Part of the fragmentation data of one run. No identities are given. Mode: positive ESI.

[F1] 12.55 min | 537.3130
HIGH	537.313
MID	509.314 / 535.295
LOW	435.241 / 436.280 / 437.289 / 438.293 / 447.238 / 449.254 / 450.255 / 463.273 / 464.277 / 465.320 / 476.275 / 507.298 / 508.271 / 510.317 / 511.319 / 519.299 / 522.285

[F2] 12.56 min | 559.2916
HIGH	559.290
MID	153.040 / 185.048 / 187.068 / 207.181 / 245.168 / 264.069 / 307.344 / 335.238 / 414.298 / 419.336 / 448.101 / 463.232 / 471.466 / 477.306 / 500.173 / 515.304 / 516.294 / 531.103 / 539.259 / 541.279 / 557.398

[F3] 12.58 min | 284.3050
HIGH	284.306
MID	91.057 / 93.073 / 97.103 / 107.090 / 111.087 / 115.967 / 117.962 / 121.106 / 131.087 / 133.108 / 149.137 / 167.153 / 189.132 / 217.896 / 220.884 / 221.873 / 228.904 / 230.865 / 233.907 / 238.888 / 267.219

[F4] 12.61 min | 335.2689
HIGH	95.059 / 98.066 / 105.076 / 106.944 / 107.055 / 109.103 / 126.093 / 141.121 / 149.103 / 151.118 / 155.179 / 165.134 / 166.127 / 173.014 / 173.144 / 231.149 / 250.178 / 250.246 / 266.295 / 278.260 / 280.090 / 335.272

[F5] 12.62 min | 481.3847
HIGH	481.384
MID	112.078 / 133.103 / 138.063 / 140.067 / 165.098 / 171.007 / 177.137 / 199.098 / 207.029 / 223.035 / 225.137 / 302.117 / 309.210 / 333.218 / 347.320 / 355.135 / 409.053 / 414.421 / 461.449 / 479.325 / 479.375

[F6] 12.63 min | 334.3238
HIGH	334.323
MID	95.091 / 98.062 / 107.054 / 109.104 / 110.065 / 119.090 / 126.097 / 135.121 / 137.099 / 137.141 / 147.130 / 149.135 / 152.110 / 154.125 / 163.124 / 167.133 / 208.181 / 261.230 / 278.254
LOW	117.074 / 292.313

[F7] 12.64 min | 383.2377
HIGH	383.240
MID	97.105 / 98.977 / 100.080 / 109.110 / 117.985 / 121.105 / 121.921 / 123.120 / 135.125 / 150.142 / 156.142 / 169.035 / 170.155 / 171.119 / 205.037 / 205.203 / 212.261 / 221.127 / 254.255 / 321.333 / 338.355

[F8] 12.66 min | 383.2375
HIGH	383.236
MID	99.972 / 107.088 / 114.098 / 123.126 / 126.109 / 141.045 / 143.995 / 163.154 / 171.038 / 185.024 / 185.968 / 199.005 / 199.087 / 200.061 / 215.043 / 237.110 / 257.162 / 265.319 / 297.807 / 321.321 / 338.355

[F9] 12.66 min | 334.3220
HIGH	109.107 / 166.128 / 332.306 / 334.326
MID	93.073 / 98.060 / 99.896 / 107.087 / 110.108 / 112.078 / 128.121 / 135.125 / 137.099 / 138.105 / 154.131 / 161.140 / 168.141 / 168.159 / 174.992 / 181.029 / 303.246 / 332.162

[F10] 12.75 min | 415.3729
HIGH	151.081
MID	152.084 / 177.098 / 191.114 / 205.130
LOW	123.087 / 123.122 / 135.085 / 161.139 / 163.118 / 165.097 / 178.104 / 192.117 / 206.134 / 219.144 / 255.217 / 273.231 / 274.230

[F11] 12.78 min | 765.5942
HIGH	309.269 / 355.277 / 356.277 / 357.292 / 373.283 / 729.565
MID	101.064 / 201.175 / 245.168 / 247.176 / 268.926 / 319.245 / 320.265 / 337.263 / 339.265 / 355.332 / 358.295 / 359.286 / 730.587 / 731.555 / 763.521 / 763.571

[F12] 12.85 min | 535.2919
HIGH	535.292
MID	147.121 / 272.944 / 311.022 / 436.285 / 437.302 / 463.308 / 476.270 / 477.260 / 507.304 / 509.311 / 520.265
LOW	153.029 / 221.195 / 241.171 / 280.980 / 300.977 / 352.085 / 360.275 / 375.062 / 395.093 / 435.412

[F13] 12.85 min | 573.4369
HIGH	573.443
MID	102.076 / 107.090 / 110.129 / 131.090 / 139.121 / 153.118 / 163.034 / 235.235 / 263.984 / 271.268 / 280.319 / 288.300 / 302.179 / 313.222 / 316.237 / 327.110 / 352.270 / 459.315 / 537.345 / 570.644 / 571.417

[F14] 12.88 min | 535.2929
HIGH	535.292
MID	119.090 / 130.055 / 137.140 / 138.982 / 192.879 / 223.179 / 235.894 / 270.169 / 280.156 / 292.164 / 306.281 / 358.052 / 393.071 / 398.381 / 402.725 / 461.258 / 464.292 / 507.301 / 509.323 / 533.273
LOW	300.968

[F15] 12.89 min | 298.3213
HIGH	298.321
MID	102.096 / 103.084 / 115.967 / 117.084 / 123.121 / 135.123 / 149.135 / 154.138 / 167.899 / 173.103 / 202.170 / 210.889 / 216.896 / 218.070 / 223.127 / 228.242 / 228.900 / 233.906 / 239.077 / 246.114 / 257.255

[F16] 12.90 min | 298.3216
HIGH	298.322
MID	84.906 / 102.097 / 105.076 / 116.117 / 143.089 / 150.051 / 151.154 / 158.097 / 162.134 / 166.086 / 171.116 / 215.895 / 217.888 / 217.927 / 221.047 / 227.081 / 228.242 / 233.904 / 257.162 / 257.249 / 263.193

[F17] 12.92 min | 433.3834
HIGH	151.081
MID	123.087 / 150.073 / 152.086 / 165.098 / 177.098 / 191.114 / 205.129 / 414.359
LOW	137.105 / 153.085 / 166.105 / 175.119 / 176.088 / 185.018 / 206.132 / 302.981 / 313.172 / 316.987 / 331.191 / 415.369 / 433.383

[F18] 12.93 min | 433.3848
HIGH	151.081 / 165.097
MID	123.084 / 137.102 / 150.073 / 152.084 / 166.100 / 177.100 / 191.115 / 192.121 / 205.129 / 399.301
LOW	125.033 / 135.090 / 137.140 / 149.101 / 164.089 / 169.033 / 174.996 / 261.201 / 414.373 / 433.381

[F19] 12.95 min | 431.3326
HIGH	151.081 / 165.096
MID	101.905 / 123.088 / 137.100 / 144.095 / 149.110 / 152.084 / 163.117 / 164.088 / 166.097 / 177.100 / 190.122 / 191.114 / 197.025 / 203.110 / 205.130 / 205.155 / 213.139 / 231.145 / 275.237 / 414.372

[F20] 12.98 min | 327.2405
HIGH	327.240
MID	107.085 / 117.964 / 122.098 / 128.968 / 146.123 / 159.008 / 191.080 / 207.132 / 211.011 / 215.902 / 230.869 / 234.912 / 238.889 / 240.137 / 240.884 / 245.887 / 261.897 / 263.889 / 279.195 / 279.883 / 325.221

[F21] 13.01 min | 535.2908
HIGH	535.291
MID	58.991 / 125.033 / 131.088 / 148.138 / 155.040 / 183.127 / 193.135 / 203.066 / 230.931 / 232.878 / 238.870 / 254.935 / 298.087 / 299.249 / 315.145 / 319.980 / 365.034 / 395.100 / 476.264 / 508.281 / 509.305

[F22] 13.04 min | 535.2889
HIGH	535.288
MID	118.084 / 147.088 / 195.085 / 245.206 / 256.277 / 257.110 / 286.965 / 294.986 / 309.223 / 325.221 / 326.006 / 331.343 / 377.088 / 399.221 / 405.037 / 407.323 / 420.879 / 437.283 / 477.268 / 507.297 / 533.386

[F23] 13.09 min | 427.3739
HIGH	165.097
MID	137.101 / 166.101 / 205.129
LOW	109.104 / 135.089 / 138.104 / 149.101 / 163.081 / 179.114

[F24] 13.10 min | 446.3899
HIGH	165.097 / 428.381
MID	121.070 / 149.101 / 163.117 / 164.088 / 166.100 / 175.115 / 177.098 / 189.098 / 191.114 / 203.114 / 204.118 / 205.130 / 217.132 / 231.146 / 427.375 / 429.386
LOW	95.090 / 149.140 / 218.139 / 409.374

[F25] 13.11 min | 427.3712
HIGH	165.096
MID	137.099 / 166.101 / 191.114 / 205.128
LOW	95.113 / 120.094 / 121.104 / 122.078 / 142.996 / 161.094 / 163.081 / 165.040 / 177.095 / 177.998 / 187.117 / 189.024

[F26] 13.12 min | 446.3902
HIGH	165.096
MID	119.089 / 121.070 / 136.090 / 137.099 / 149.141 / 163.117 / 164.090 / 166.102 / 173.136 / 175.077 / 177.097 / 190.102 / 203.114 / 203.152 / 204.116 / 205.131 / 217.131 / 219.149 / 231.143 / 345.296 / 428.378

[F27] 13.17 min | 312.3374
HIGH	310.326 / 312.337
MID	102.097 / 116.107 / 117.982 / 130.131 / 140.005 / 141.129 / 149.076 / 151.046 / 175.030 / 177.098 / 181.112 / 185.131 / 192.089 / 193.118 / 199.114 / 221.079 / 243.076 / 256.082 / 267.079 / 285.238

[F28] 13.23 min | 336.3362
HIGH	336.336
MID	95.095 / 97.106 / 98.062 / 109.972 / 113.062 / 121.102 / 134.101 / 137.120 / 140.070 / 149.036 / 154.124 / 162.140 / 163.146 / 165.094 / 167.137 / 185.179 / 210.188 / 220.183 / 224.216 / 280.273 / 305.308

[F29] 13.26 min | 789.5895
HIGH	789.590
MID	358.296 / 397.287 / 415.299
LOW	123.092 / 125.041 / 201.163 / 219.131 / 247.167 / 279.090 / 357.298 / 380.228 / 467.360 / 470.295 / 494.245 / 496.338 / 505.994 / 684.407 / 706.517 / 715.570 / 755.012 / 787.551

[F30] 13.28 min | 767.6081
HIGH	357.290 / 358.293
MID	177.172 / 221.160 / 243.227 / 247.181 / 275.205 / 339.279 / 357.236 / 359.303
LOW	135.124 / 149.138 / 163.151 / 195.146 / 223.176 / 235.172 / 301.231 / 321.269 / 355.279 / 357.356 / 764.523 / 765.507

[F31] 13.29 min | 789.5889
HIGH	787.601 / 789.585
MID	93.075 / 136.079 / 175.148 / 180.038 / 180.107 / 225.140 / 245.174 / 299.271 / 302.229 / 371.020 / 397.280 / 415.293 / 437.268 / 464.892 / 496.329 / 506.952 / 612.290 / 727.515 / 787.519 / 787.580

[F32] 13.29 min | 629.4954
HIGH	627.482 / 629.495
MID	118.072 / 133.118 / 168.107 / 185.117 / 189.135 / 217.042 / 223.077 / 235.114 / 266.995 / 281.053 / 317.216 / 333.217 / 353.301 / 355.092 / 357.075 / 611.475 / 612.496 / 626.481 / 627.369 / 627.569

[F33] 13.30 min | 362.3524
HIGH	362.351
MID	95.051 / 95.090 / 105.075 / 110.064 / 122.109 / 123.083 / 135.091 / 162.908 / 164.080 / 166.125 / 168.143 / 179.148 / 182.158 / 231.187 / 247.176 / 289.265 / 293.282 / 300.149 / 320.832 / 344.359 / 360.334

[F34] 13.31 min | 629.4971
HIGH	627.481 / 629.498
MID	149.146 / 191.109 / 226.044 / 236.152 / 246.112 / 249.925 / 285.024 / 295.969 / 311.919 / 319.230 / 322.258 / 335.236 / 351.270 / 404.703 / 423.233 / 485.342 / 611.472 / 611.491 / 626.511 / 627.344

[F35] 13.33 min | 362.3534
HIGH	362.355
MID	80.893 / 98.063 / 107.089 / 109.102 / 113.085 / 123.083 / 123.125 / 138.127 / 145.108 / 154.126 / 169.152 / 179.144 / 180.158 / 182.159 / 187.063 / 192.099 / 205.167 / 209.120 / 249.099 / 289.268 / 306.286

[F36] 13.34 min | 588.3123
HIGH	301.163
MID	109.103 / 273.157 / 288.156 / 289.160 / 299.146 / 300.152 / 302.168 / 588.309
LOW	145.100 / 189.182 / 228.126 / 232.146 / 256.160 / 273.130 / 279.971 / 287.164 / 346.229 / 452.960 / 464.044 / 464.241 / 465.218

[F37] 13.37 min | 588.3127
HIGH	301.162
MID	105.071 / 109.109 / 114.144 / 119.113 / 121.104 / 143.085 / 151.155 / 273.126 / 273.161 / 277.227 / 288.158 / 289.156 / 290.163 / 293.268 / 299.147 / 300.155 / 300.218 / 300.917 / 302.165 / 461.854 / 585.441

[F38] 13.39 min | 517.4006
HIGH	517.400
MID	95.091 / 106.079 / 119.089 / 129.039 / 135.120 / 143.093 / 146.129 / 147.125 / 148.043 / 159.126 / 167.144 / 177.981 / 208.858 / 233.200 / 255.139 / 260.187 / 286.941 / 351.259 / 385.204 / 467.367 / 488.314

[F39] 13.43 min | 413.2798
HIGH	301.149 / 413.281
MID	171.010 / 189.022 / 216.117 / 245.131 / 251.303 / 302.156 / 302.191 / 359.743 / 410.488 / 411.322 / 411.374 / 411.485
LOW	99.053 / 107.976 / 136.088 / 151.083 / 173.021 / 235.117 / 264.890 / 275.057

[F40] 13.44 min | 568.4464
HIGH	105.073 / 107.089 / 119.088 / 131.088 / 133.107 / 143.088 / 145.106 / 155.092 / 157.104 / 159.122 / 171.122 / 183.124 / 184.130 / 185.138 / 196.136 / 197.138 / 199.151 / 221.135 / 223.152 / 338.267 / 430.335 / 568.450

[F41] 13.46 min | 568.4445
HIGH	105.075 / 107.088 / 119.089 / 123.083 / 131.089 / 133.106 / 145.105 / 157.106 / 159.123 / 171.121 / 173.136 / 175.153 / 184.124 / 185.139 / 187.151 / 196.131 / 197.138 / 209.139 / 211.154 / 213.167 / 476.371 / 568.438

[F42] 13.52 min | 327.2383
HIGH	220.883 / 235.898 / 327.238
MID	95.089 / 97.100 / 108.044 / 152.151 / 161.104 / 176.994 / 182.110 / 192.878 / 210.892 / 223.157 / 228.902 / 233.908 / 245.242 / 279.924 / 283.102 / 284.302 / 285.294 / 325.222 / 325.344

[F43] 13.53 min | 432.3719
HIGH	151.079 / 164.087 / 191.112
MID	149.027 / 149.064 / 149.104 / 152.084 / 163.115 / 165.096 / 173.100 / 176.089 / 189.097 / 192.116 / 193.090 / 203.109 / 205.122 / 220.150
LOW	123.085 / 163.079 / 193.119 / 415.156 / 415.368

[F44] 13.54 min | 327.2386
HIGH	327.239
MID	86.040 / 118.974 / 124.113 / 163.103 / 167.087 / 181.108 / 184.203 / 215.897 / 230.876 / 233.909 / 235.900 / 241.175 / 245.899 / 246.027 / 246.916 / 252.944 / 254.153 / 263.897 / 284.298 / 325.224 / 325.342

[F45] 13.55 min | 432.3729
HIGH	151.081 / 164.088 / 191.113
MID	67.057 / 97.116 / 121.069 / 135.084 / 145.105 / 149.031 / 151.990 / 152.084 / 163.078 / 163.117 / 177.096 / 189.099 / 190.102 / 192.112 / 203.115 / 205.128 / 295.299 / 351.202 / 430.262

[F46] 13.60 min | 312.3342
HIGH	312.333
MID	102.094 / 130.127 / 149.063 / 169.159 / 177.999 / 179.019 / 195.024 / 218.878 / 222.086 / 227.174 / 230.138 / 239.187 / 245.195 / 256.081 / 262.265 / 277.031 / 281.235 / 293.231 / 294.161 / 297.200 / 310.322

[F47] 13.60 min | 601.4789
HIGH	601.483
MID	114.089 / 127.134 / 133.083 / 135.120 / 136.039 / 181.108 / 182.899 / 187.117 / 209.127 / 215.185 / 262.085 / 289.188 / 329.202 / 351.123 / 364.003 / 429.186 / 466.683 / 480.273 / 494.124 / 599.448 / 599.490

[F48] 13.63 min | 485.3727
HIGH	485.377
MID	151.086 / 153.163 / 155.088 / 158.966 / 173.072 / 191.103 / 207.107 / 219.066 / 243.102 / 259.155 / 310.669 / 345.237 / 347.319 / 372.341 / 396.965 / 419.087 / 437.229 / 451.361 / 467.234 / 482.376 / 483.360

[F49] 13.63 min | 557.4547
HIGH	557.456
MID	101.073 / 347.186 / 509.464 / 519.446 / 555.418
LOW	145.085 / 179.150 / 184.092 / 187.063 / 277.031 / 284.814 / 298.068 / 309.273 / 309.794 / 330.079 / 346.216 / 382.330 / 443.373 / 511.415 / 536.286 / 537.316

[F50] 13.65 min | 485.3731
HIGH	485.375
MID	148.101 / 283.058 / 325.681 / 344.118 / 379.386 / 469.320 / 483.240 / 483.356 / 483.408
LOW	137.140 / 158.961 / 164.107 / 186.989 / 219.068 / 248.142 / 292.160 / 301.126 / 334.954 / 381.045 / 439.352 / 439.481

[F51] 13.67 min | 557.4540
HIGH	557.456
MID	117.072 / 121.071 / 125.933 / 132.055 / 140.049 / 145.102 / 158.968 / 184.890 / 188.919 / 217.085 / 235.177 / 244.147 / 254.115 / 301.154 / 344.273 / 376.808 / 405.214 / 447.257 / 474.238 / 543.142 / 555.417

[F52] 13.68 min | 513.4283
HIGH	513.427
MID	189.189 / 231.903 / 279.331 / 283.282 / 348.116 / 349.248 / 405.313 / 408.814 / 459.275 / 475.337 / 482.453
LOW	126.094 / 144.999 / 309.825 / 316.816 / 329.151 / 337.819 / 347.345 / 410.963 / 468.333 / 498.051

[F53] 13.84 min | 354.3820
HIGH	284.302 / 354.382
MID	102.095 / 158.160 / 285.305 / 286.308
LOW	102.112 / 114.097 / 115.971 / 121.091 / 128.987 / 147.929 / 156.150 / 158.180 / 198.227 / 200.201 / 216.145 / 246.235 / 257.271 / 298.222 / 311.282 / 329.815

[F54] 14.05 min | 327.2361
HIGH	327.235
MID	95.098 / 105.068 / 158.064 / 158.965 / 159.121 / 169.109 / 186.090 / 191.176 / 192.886 / 196.899 / 203.089 / 210.891 / 217.891 / 220.874 / 222.887 / 228.896 / 233.901 / 261.899 / 273.280 / 323.073 / 325.213

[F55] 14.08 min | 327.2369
HIGH	327.235
MID	116.977 / 130.964 / 158.961 / 162.902 / 163.150 / 168.097 / 182.087 / 196.869 / 202.871 / 210.889 / 215.896 / 219.869 / 221.881 / 233.908 / 238.893 / 239.894 / 243.894 / 251.909 / 253.915 / 266.196 / 269.043

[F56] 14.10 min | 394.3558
HIGH	394.357
MID	134.100 / 322.259 / 323.265
LOW	118.067 / 123.122 / 131.882 / 135.103 / 136.109 / 139.903 / 155.015 / 157.029 / 167.002 / 174.991 / 190.083 / 210.132 / 226.076 / 303.261 / 324.276 / 335.150 / 345.664 / 385.086

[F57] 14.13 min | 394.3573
HIGH	394.357
MID	134.100 / 322.261
LOW	135.102 / 251.172 / 282.225 / 323.267 / 324.269

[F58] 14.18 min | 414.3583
HIGH	151.078
MID	122.074 / 144.124 / 150.072 / 151.115 / 152.079 / 153.140 / 164.086 / 165.096 / 175.086 / 177.096 / 191.115 / 192.120 / 205.126 / 206.133 / 217.163 / 230.141 / 247.250 / 283.121 / 321.240 / 371.217 / 414.359

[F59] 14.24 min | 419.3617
HIGH	153.058
MID	141.058 / 154.061 / 209.110 / 231.149 / 239.217 / 309.185 / 310.216 / 320.769 / 321.149 / 328.307 / 335.263 / 365.259 / 375.249 / 419.366
LOW	119.087 / 123.125 / 158.898 / 184.889 / 198.036 / 265.186 / 284.078

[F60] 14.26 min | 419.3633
HIGH	153.058
MID	142.056 / 146.981 / 154.060 / 309.191 / 321.157 / 365.266
LOW	70.887 / 125.059 / 131.002 / 141.055 / 147.045 / 149.062 / 152.921 / 166.860 / 197.016 / 309.695 / 323.248 / 362.078 / 417.271 / 417.384 / 419.364

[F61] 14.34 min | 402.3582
HIGH	137.061 / 138.071 / 177.096
MID	84.946 / 95.019 / 105.001 / 109.067 / 136.055 / 136.970 / 141.003 / 159.080 / 160.085 / 172.129 / 176.879 / 179.098 / 192.194 / 208.917 / 285.275 / 309.201 / 357.222 / 400.428 / 402.356

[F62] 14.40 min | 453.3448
HIGH	187.041
MID	116.073 / 188.046 / 191.110 / 276.134 / 413.269 / 435.031 / 453.345
LOW	74.921 / 130.966 / 149.879 / 167.066 / 182.010 / 239.113 / 259.097 / 265.898 / 357.290 / 396.386 / 411.172 / 417.187 / 427.128 / 451.237

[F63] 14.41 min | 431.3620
HIGH	151.078 / 164.117 / 165.096 / 167.075 / 179.071 / 191.108 / 429.333
MID	131.059 / 137.066 / 139.080 / 149.101 / 159.121 / 165.127 / 177.097 / 179.111 / 200.127 / 208.912 / 219.138 / 249.172 / 322.330 / 429.385 / 431.357

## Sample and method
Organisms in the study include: Homo sapiens, Rattus norvegicus
Mass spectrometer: maXis
Preparation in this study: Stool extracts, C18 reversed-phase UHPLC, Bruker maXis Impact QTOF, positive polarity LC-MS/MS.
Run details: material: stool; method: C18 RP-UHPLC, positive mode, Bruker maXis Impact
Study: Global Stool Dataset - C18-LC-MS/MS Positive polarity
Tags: Stool
MassIVE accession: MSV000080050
